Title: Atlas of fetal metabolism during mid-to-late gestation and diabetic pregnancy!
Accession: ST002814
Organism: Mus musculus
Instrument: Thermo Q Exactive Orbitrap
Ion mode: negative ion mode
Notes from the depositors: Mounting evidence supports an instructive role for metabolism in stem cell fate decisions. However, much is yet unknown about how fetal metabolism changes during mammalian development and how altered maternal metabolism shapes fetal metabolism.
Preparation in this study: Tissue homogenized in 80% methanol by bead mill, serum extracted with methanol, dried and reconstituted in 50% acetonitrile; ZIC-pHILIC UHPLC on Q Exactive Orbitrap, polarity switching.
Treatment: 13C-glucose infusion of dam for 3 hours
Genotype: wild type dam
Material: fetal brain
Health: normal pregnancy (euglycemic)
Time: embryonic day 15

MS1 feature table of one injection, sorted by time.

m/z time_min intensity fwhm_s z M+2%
89.050 3.03 2.9e4 41 - -
281.088 3.03 2.8e4 41 - -
230.138 3.03 2.7e4 48 - -
186.148 3.03 2.5e4 48 - -
136.997 3.03 2.2e4 16 - -
445.076 3.03 2.2e4 19 - -
284.087 3.03 1.9e4 25 - -
314.134 3.03 1.8e4 57 - -
100.039 3.03 1.7e4 80 - -
224.066 3.03 1.6e4 29 - -
164.984 3.03 1.5e4 16 - -
136.989 3.03 1.5e4 67 - -
259.013 3.03 1.5e4 32 - -
143.011 3.03 1.2e4 73 - -
446.175 3.09 1.8e5 28 1 9
182.934 3.09 9.6e4 44 - -
183.029 3.09 6.1e4 61 - -
186.039 3.09 4.8e4 35 - -
436.112 3.09 4.3e4 35 - -
218.016 3.09 4.0e4 35 - -
222.075 3.09 2.5e4 48 - -
256.076 3.09 2.1e4 35 - -
152.045 3.09 1.9e4 38 - -
249.048 3.09 1.7e4 32 - -
438.109 3.09 1.5e4 28 - -
103.027 3.09 1.5e4 19 - -
218.083 3.09 1.3e4 32 - -
163.070 3.14 1.3e5 44 1 11
182.987 3.14 8.5e4 22 - -
255.087 3.14 4.9e4 51 - -
261.042 3.14 4.4e4 51 - -
149.045 3.14 3.2e4 35 - -
219.099 3.14 3.0e4 45 - -
310.114 3.14 2.1e4 35 - -
232.145 3.14 1.4e4 25 - -
265.040 3.14 1.3e4 16 - -
228.930 3.14 1.3e4 35 - -
254.079 3.19 5.3e4 38 - -
182.044 3.19 2.6e4 38 - -
184.953 3.19 2.6e4 60 - -
218.088 3.19 2.5e4 48 - -
140.976 3.19 2.3e4 96 - -
166.955 3.19 2.2e4 86 - -
218.119 3.19 1.7e4 48 - -
237.054 3.19 1.6e4 22 - -
407.144 3.19 1.2e4 22 - -
218.091 3.25 6.9e4 54 - -
262.066 3.25 6.2e4 38 - -
218.093 3.25 5.5e4 41 - -
218.188 3.25 4.5e4 41 - -
456.232 3.25 4.4e4 38 1 -
256.058 3.25 2.9e4 38 - -
218.078 3.25 2.0e4 45 - -
344.144 3.25 1.9e4 67 - -
218.123 3.25 1.8e4 45 - -
136.006 3.25 1.5e4 19 - -
160.947 3.25 1.4e4 96 - -
281.097 3.30 2.1e5 41 1 -
392.066 3.30 1.6e5 29 1 -
322.075 3.30 1.1e5 48 1 -
103.997 3.30 9.1e4 139 - -
182.954 3.30 8.5e4 147 - -
163.016 3.30 8.1e4 29 - -
132.011 3.30 5.7e4 38 - -
215.066 3.30 5.5e4 54 1 -
184.966 3.30 5.4e4 95 - -
146.080 3.30 5.2e4 48 - -
208.027 3.30 4.0e4 32 - -
202.070 3.30 3.6e4 105 - -
451.171 3.30 3.6e4 38 - -
321.079 3.30 3.1e4 42 - -
399.056 3.30 2.0e4 48 - -
244.098 3.30 1.7e4 48 - -
382.180 3.30 1.4e4 22 - -
346.048 3.30 1.3e4 25 - -
225.086 3.30 1.2e4 48 - -
179.054 3.30 1.2e4 32 - -
240.084 3.35 2.3e5 45 1 -
90.017 3.35 1.7e5 35 - -
212.001 3.35 8.2e4 16 - -
400.052 3.35 8.0e4 41 1 -
218.136 3.35 7.0e4 54 - -
88.010 3.35 6.2e4 35 - -
179.033 3.35 5.7e4 35 - -
459.193 3.35 3.6e4 32 - -
445.197 3.35 3.2e4 35 - -
218.116 3.35 2.2e4 45 - -
151.011 3.35 1.7e4 13 - -
173.956 3.35 1.6e4 61 - -
275.933 3.35 1.4e4 35 - -
144.028 3.40 8.6e4 41 - -
429.188 3.40 8.4e4 41 1 -
198.952 3.40 6.9e4 118 - -
116.958 3.40 4.9e4 312 - -
180.040 3.40 4.6e4 45 - -
258.919 3.40 4.5e4 150 - -
276.930 3.40 4.0e4 92 - -
298.912 3.40 3.6e4 89 - -
220.934 3.40 2.7e4 115 - -
218.147 3.40 1.9e4 16 - -
